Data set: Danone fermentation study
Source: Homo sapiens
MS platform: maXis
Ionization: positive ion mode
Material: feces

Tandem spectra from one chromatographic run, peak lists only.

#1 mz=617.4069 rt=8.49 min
BEGIN PEAKS
142.9405 | 4,
206.1411 | 6,
226.9493 | 6,
312.3134 | 4,
337.1053 | 8,
372.2671 | 4,
532.6494 | 4,
582.3713 | 7,
609.5927 | 4,
614.9228 | 7,
614.9829 | 4,
615.4332 | 7,
615.5710 | 6,
617.4072 | 100
END PEAKS

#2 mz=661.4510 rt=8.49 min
BEGIN PEAKS
99.0759 | 8,
158.9594 | 9,
184.8876 | 11,
194.9709 | 7,
252.8764 | 10,
346.7910 | 9,
456.8326 | 9,
467.3265 | 7,
476.9944 | 9,
594.7944 | 7,
658.4901 | 7,
659.4671 | 11,
659.5180 | 9,
661.4569 | 100
END PEAKS

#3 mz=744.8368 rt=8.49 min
BEGIN PEAKS
87.0427 | 9,
117.0920 | 8,
184.8879 | 11,
200.9547 | 10,
226.9499 | 12,
363.9086 | 9,
380.2497 | 9,
484.7851 | 8,
505.3301 | 11,
741.4711 | 24,
741.9833 | 14,
742.4956 | 86,
742.9946 | 43,
744.8467 | 100
END PEAKS

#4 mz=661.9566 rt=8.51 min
BEGIN PEAKS
87.0431 | 11,
90.9798 | 9,
184.8885 | 7,
204.9216 | 6,
226.9491 | 6,
233.1810 | 6,
263.1530 | 6,
286.8535 | 6,
337.1026 | 7,
422.8842 | 7,
429.2842 | 8,
592.8076 | 9,
658.9783 | 13,
661.9512 | 100
END PEAKS

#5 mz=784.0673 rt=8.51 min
BEGIN PEAKS
99.0812 | 53,
117.0906 | 52,
226.9506 | 33,
314.1974 | 26,
362.9172 | 29,
371.2370 | 35,
388.8558 | 33,
424.7715 | 26,
429.2866 | 26,
447.2907 | 30,
713.7446 | 26,
741.9978 | 27,
775.5510 | 35,
784.0651 | 100
END PEAKS

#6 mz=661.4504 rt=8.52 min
BEGIN PEAKS
184.8879 | 15,
206.1402 | 3,
252.8755 | 7,
320.8575 | 4,
337.0976 | 6,
348.1614 | 3,
456.8375 | 4,
524.8355 | 4,
555.0530 | 3,
592.8091 | 4,
609.7527 | 3,
658.9772 | 4,
659.4860 | 4,
661.4538 | 100
END PEAKS

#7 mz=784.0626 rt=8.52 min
BEGIN PEAKS
75.0412 | 20,
90.9760 | 45,
117.0906 | 100,
175.1362 | 36,
184.8881 | 73,
226.9536 | 48,
233.1800 | 23,
310.8734 | 21,
429.3703 | 23,
545.3664 | 21,
737.4904 | 20,
780.5631 | 22,
782.5483 | 21,
784.0673 | 51
END PEAKS

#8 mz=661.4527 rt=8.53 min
BEGIN PEAKS
81.0306 | 2,
87.0475 | 3,
157.1160 | 4,
184.8877 | 4,
206.1346 | 3,
252.8749 | 2,
320.8725 | 4,
337.1050 | 5,
456.8374 | 3,
524.8163 | 2,
640.9353 | 4,
658.9774 | 3,
659.4930 | 4,
661.4510 | 100
END PEAKS

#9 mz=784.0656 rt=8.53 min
BEGIN PEAKS
118.1024 | 14,
175.1267 | 21,
226.9520 | 16,
242.8428 | 13,
365.1362 | 29,
430.2856 | 13,
563.3698 | 14,
566.8922 | 13,
737.4951 | 13,
775.5556 | 14,
780.5421 | 13,
781.5466 | 19,
781.5894 | 12,
784.0555 | 100
END PEAKS

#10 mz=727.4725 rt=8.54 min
BEGIN PEAKS
87.0433 | 5,
184.8878 | 2,
185.1190 | 3,
203.1321 | 2,
229.1433 | 3,
320.8621 | 3,
704.4752 | 2,
704.9811 | 2,
705.4694 | 2,
724.8114 | 2,
724.9961 | 10,
725.1361 | 2,
725.4928 | 13,
727.4724 | 100
END PEAKS

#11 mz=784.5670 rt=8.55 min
BEGIN PEAKS
117.0920 | 63,
175.1337 | 29,
184.8877 | 26,
197.1167 | 31,
218.9183 | 25,
226.9490 | 27,
242.8497 | 19,
255.1575 | 24,
291.2202 | 23,
677.4583 | 19,
763.5111 | 22,
780.5632 | 20,
781.7466 | 23,
784.5695 | 100
END PEAKS

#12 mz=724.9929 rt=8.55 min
BEGIN PEAKS
87.0417 | 100,
158.9651 | 65,
184.8864 | 62,
203.1266 | 34,
226.1208 | 37,
226.9465 | 73,
261.1699 | 35,
354.8930 | 33,
424.7943 | 33,
675.4446 | 36,
704.4736 | 51,
704.9722 | 56,
705.4753 | 52,
723.4814 | 77
END PEAKS

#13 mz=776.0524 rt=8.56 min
BEGIN PEAKS
99.0816 | 21,
101.0941 | 22,
117.0905 | 100,
175.1315 | 33,
184.8873 | 18,
186.1247 | 30,
226.9476 | 27,
233.1823 | 26,
244.1680 | 50,
273.1850 | 21,
302.2100 | 22,
313.2000 | 20,
505.3402 | 16,
620.3999 | 17
END PEAKS

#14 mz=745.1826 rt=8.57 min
BEGIN PEAKS
184.8882 | 12,
200.9540 | 9,
228.8208 | 8,
337.1138 | 7,
404.9133 | 9,
719.5004 | 11,
741.4824 | 13,
741.9897 | 25,
742.4850 | 30,
742.9844 | 9,
743.1992 | 16,
743.4998 | 11,
743.6234 | 7,
745.1801 | 100
END PEAKS

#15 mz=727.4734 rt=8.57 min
BEGIN PEAKS
87.0439 | 7,
184.8898 | 2,
203.1263 | 1,
258.1654 | 1,
592.8133 | 2,
675.4497 | 1,
704.4685 | 3,
704.9720 | 2,
705.4730 | 1,
724.4965 | 1,
724.8177 | 1,
724.9989 | 13,
725.4935 | 10,
727.4731 | 100
END PEAKS

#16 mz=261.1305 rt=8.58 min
BEGIN PEAKS
91.9804 | 6,
133.1051 | 9,
149.0855 | 5,
184.8928 | 6,
220.1740 | 4,
261.1295 | 100
END PEAKS

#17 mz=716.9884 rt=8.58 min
BEGIN PEAKS
87.0440 | 100,
97.0562 | 11,
158.9657 | 12,
184.8889 | 24,
200.1229 | 31,
226.9503 | 20,
229.1462 | 11,
233.1847 | 15,
242.8521 | 16,
261.1643 | 12,
320.8686 | 21,
352.8739 | 15,
365.1403 | 12,
668.8611 | 12
END PEAKS

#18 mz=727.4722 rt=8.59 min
BEGIN PEAKS
87.0439 | 6,
184.8886 | 1,
203.1299 | 1,
226.9507 | 2,
229.1399 | 2,
258.1673 | 2,
287.1924 | 1,
313.1953 | 1,
320.8619 | 1,
704.4731 | 4,
704.9733 | 2,
724.9976 | 15,
725.4940 | 9,
727.4735 | 100
END PEAKS

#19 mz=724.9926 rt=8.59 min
BEGIN PEAKS
81.0312 | 21,
87.0450 | 80,
184.8912 | 20,
200.1175 | 14,
226.9503 | 15,
258.1608 | 14,
294.9053 | 14,
675.4549 | 19,
675.9683 | 13,
704.4689 | 51,
704.9747 | 13,
705.4768 | 19,
723.0225 | 12,
724.9924 | 100
END PEAKS

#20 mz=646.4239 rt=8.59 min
BEGIN PEAKS
90.9753 | 12,
158.9709 | 8,
195.1018 | 7,
198.1221 | 9,
226.9462 | 16,
227.9479 | 7,
284.8087 | 8,
337.1010 | 33,
365.1318 | 7,
443.3165 | 7,
642.7461 | 8,
644.4388 | 9,
644.6003 | 9,
646.4261 | 100
END PEAKS

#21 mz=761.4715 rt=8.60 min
BEGIN PEAKS
117.0868 | 22,
184.8861 | 36,
218.9227 | 13,
219.9205 | 16,
252.8749 | 17,
352.8047 | 13,
490.8687 | 13,
727.4713 | 100,
727.9691 | 70,
728.4708 | 35,
757.5081 | 18,
758.0156 | 28,
758.5109 | 51,
759.0318 | 14
END PEAKS

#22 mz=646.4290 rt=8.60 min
BEGIN PEAKS
184.8885 | 5,
206.1415 | 6,
226.0838 | 3,
242.9308 | 3,
285.2794 | 3,
317.1624 | 3,
337.1020 | 12,
444.9533 | 3,
527.3295 | 3,
623.4227 | 4,
643.9014 | 3,
643.9457 | 11,
644.4498 | 10,
646.4291 | 100
END PEAKS

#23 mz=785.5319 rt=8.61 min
BEGIN PEAKS
117.0896 | 5,
184.8883 | 8,
185.8793 | 6,
200.9487 | 6,
226.9537 | 18,
252.8336 | 5,
365.1377 | 8,
387.2157 | 6,
775.5506 | 5,
782.0479 | 7,
783.0640 | 10,
783.5707 | 20,
783.9897 | 5,
785.5342 | 100
END PEAKS

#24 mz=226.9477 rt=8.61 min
BEGIN PEAKS
83.0683 | 5,
90.9761 | 100,
144.1055 | 6,
146.1128 | 6,
158.9629 | 43,
161.9676 | 4,
176.9729 | 4,
184.2062 | 4
END PEAKS

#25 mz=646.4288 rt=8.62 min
BEGIN PEAKS
206.1510 | 4,
226.9515 | 5,
243.9481 | 2,
253.8767 | 2,
282.1956 | 2,
337.1072 | 7,
362.9237 | 2,
429.2891 | 2,
617.4000 | 3,
623.4421 | 6,
643.4662 | 3,
643.9440 | 8,
644.4615 | 4,
646.4285 | 100
END PEAKS

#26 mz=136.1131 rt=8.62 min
BEGIN PEAKS
119.0612 | 2,
120.0785 | 4,
121.0873 | 11,
134.0955 | 3,
136.1110 | 100
END PEAKS

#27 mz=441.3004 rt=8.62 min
BEGIN PEAKS
80.9477 | 6,
90.9723 | 8,
158.9642 | 11,
175.1525 | 8,
184.8929 | 9,
203.1240 | 8,
208.9561 | 10,
216.9180 | 11,
236.9003 | 10,
315.1512 | 8,
334.9878 | 6,
399.2395 | 9,
439.5066 | 8,
441.2993 | 100
END PEAKS

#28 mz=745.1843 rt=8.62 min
BEGIN PEAKS
80.9018 | 5,
117.0932 | 5,
158.9636 | 6,
184.8899 | 5,
200.9508 | 8,
226.9498 | 6,
583.3893 | 5,
737.5248 | 4,
741.9875 | 10,
742.5364 | 11,
742.9997 | 7,
743.2048 | 6,
743.5364 | 10,
745.1813 | 100
END PEAKS

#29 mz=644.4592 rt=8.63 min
BEGIN PEAKS
157.1200 | 31,
185.8533 | 26,
200.1263 | 33,
216.9194 | 29,
320.8568 | 37,
351.7298 | 26,
365.1321 | 39,
456.0911 | 29,
640.9116 | 100,
641.3388 | 29,
641.4120 | 31,
641.4608 | 36,
641.8818 | 33,
641.9228 | 28
END PEAKS

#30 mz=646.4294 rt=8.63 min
BEGIN PEAKS
81.0281 | 2,
157.1224 | 5,
184.8986 | 2,
226.9531 | 3,
301.1803 | 2,
337.1019 | 6,
540.7350 | 2,
611.9230 | 2,
623.4214 | 2,
623.9268 | 2,
643.8690 | 2,
643.9493 | 5,
644.4462 | 9,
646.4283 | 100
END PEAKS
